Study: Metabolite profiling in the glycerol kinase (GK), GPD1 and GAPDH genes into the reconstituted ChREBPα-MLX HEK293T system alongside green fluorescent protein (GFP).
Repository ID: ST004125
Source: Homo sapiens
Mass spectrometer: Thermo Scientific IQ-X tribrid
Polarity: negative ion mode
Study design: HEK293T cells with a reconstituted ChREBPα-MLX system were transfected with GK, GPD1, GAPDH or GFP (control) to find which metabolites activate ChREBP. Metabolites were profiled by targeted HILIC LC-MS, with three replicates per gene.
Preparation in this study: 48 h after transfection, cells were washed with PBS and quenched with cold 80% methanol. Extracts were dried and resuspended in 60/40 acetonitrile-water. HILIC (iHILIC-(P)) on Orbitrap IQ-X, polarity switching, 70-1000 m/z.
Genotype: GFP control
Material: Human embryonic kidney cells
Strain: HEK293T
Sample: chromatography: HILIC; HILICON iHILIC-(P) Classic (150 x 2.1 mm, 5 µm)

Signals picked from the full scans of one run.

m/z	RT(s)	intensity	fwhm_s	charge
195.906	821	1.5e4	87	-
96.977	824	3.3e4	13	-
172.970	824	1.8e4	122	-
180.840	827	1.9e4	124	-
98.025	830	1.4e5	259	-
124.007	832	4.8e4	5	-
176.843	834	3.2e4	188	-
95.980	835	5.9e4	8	-
102.020	838	7.7e4	21	-
101.024	842	1.1e5	19	-
101.061	842	2.1e4	253	-
171.077	842	1.5e4	289	-
96.977	843	3.3e4	21	-
126.031	845	5.5e4	32	-
166.054	847	3.5e4	256	1
86.025	850	2.3e4	254	-
99.020	850	1.6e4	253	-
101.024	851	1.1e5	18	-
198.905	851	1.7e4	68	-
97.041	853	1.9e4	256	-
95.980	855	5.5e4	19	-
124.007	855	3.7e4	28	-
124.040	855	3.6e4	278	-
113.024	855	2.3e4	81	-
94.030	858	2.1e4	256	-
112.986	860	1.2e5	6	-
95.980	861	6.3e4	28	-
126.905	861	5.5e4	256	-
148.040	863	1.7e4	279	-
101.024	864	1.1e5	8	-
122.025	864	2.4e4	256	-
95.025	864	2.1e4	256	-
120.972	866	2.3e4	130	-
96.977	868	3.5e4	19	-
124.007	868	1.6e4	8	-
94.993	871	2.1e5	135	-
102.020	871	7.4e4	29	-
126.031	871	5.6e4	13	-
236.861	871	2.9e4	94	-
276.853	871	1.4e4	95	-
101.024	872	1.0e5	16	-
118.958	872	2.5e4	102	-
154.915	872	1.4e4	98	-
160.949	874	7.3e4	122	-
220.887	874	4.2e4	95	-
112.986	876	1.1e5	24	-
224.165	877	2.9e4	138	-
109.041	877	2.7e4	183	-
91.040	877	2.6e4	254	-
113.036	877	1.8e4	281	-
126.031	879	5.5e4	11	-
72.970	879	5.0e4	111	-
260.879	879	2.1e4	16	-
95.986	879	1.9e4	110	-
89.027	881	8.2e4	15	-
116.928	881	4.7e4	18	-
326.851	881	2.2e4	8	-
366.844	881	1.6e4	8	-
432.815	881	1.6e4	6	-
89.029	881	1.5e4	19	-
112.055	881	1.4e4	92	-
74.962	884	2.2e4	25	-
134.985	884	1.7e4	10	-
100.987	885	3.8e4	29	-
100.989	885	2.0e4	32	-
118.952	885	1.5e4	25	-
200.957	885	1.5e4	13	-
129.017	890	4.6e4	23	-
180.926	890	4.5e4	18	-
352.863	890	1.9e4	9	-
216.971	890	1.8e4	17	-
190.955	892	3.7e4	20	-
392.855	892	1.5e4	17	-
732.091	893	4.8e4	9	-
228.921	893	4.0e4	18	-
246.898	893	3.4e4	14	-
138.999	893	3.2e4	24	-
286.891	893	3.0e4	17	-
580.312	893	3.0e4	10	2
334.877	893	2.5e4	12	-
188.949	893	2.0e4	17	-
182.923	893	1.6e4	15	-
692.781	893	1.5e4	11	-
579.810	895	1.7e5	12	1
401.369	895	1.1e5	14	-
844.721	895	7.1e4	12	-
526.828	895	5.3e4	12	-
666.280	895	4.9e4	10	2
767.413	895	4.8e4	9	-
408.883	895	4.7e4	14	-
754.082	895	4.6e4	11	-
686.277	895	4.3e4	10	2
620.812	895	3.2e4	12	-
838.056	895	3.1e4	8	-
706.779	895	3.1e4	9	-
334.872	895	2.7e4	15	-
302.920	895	2.4e4	18	-
188.929	895	2.3e4	17	-
825.227	895	2.1e4	9	-
895.367	895	2.0e4	8	-
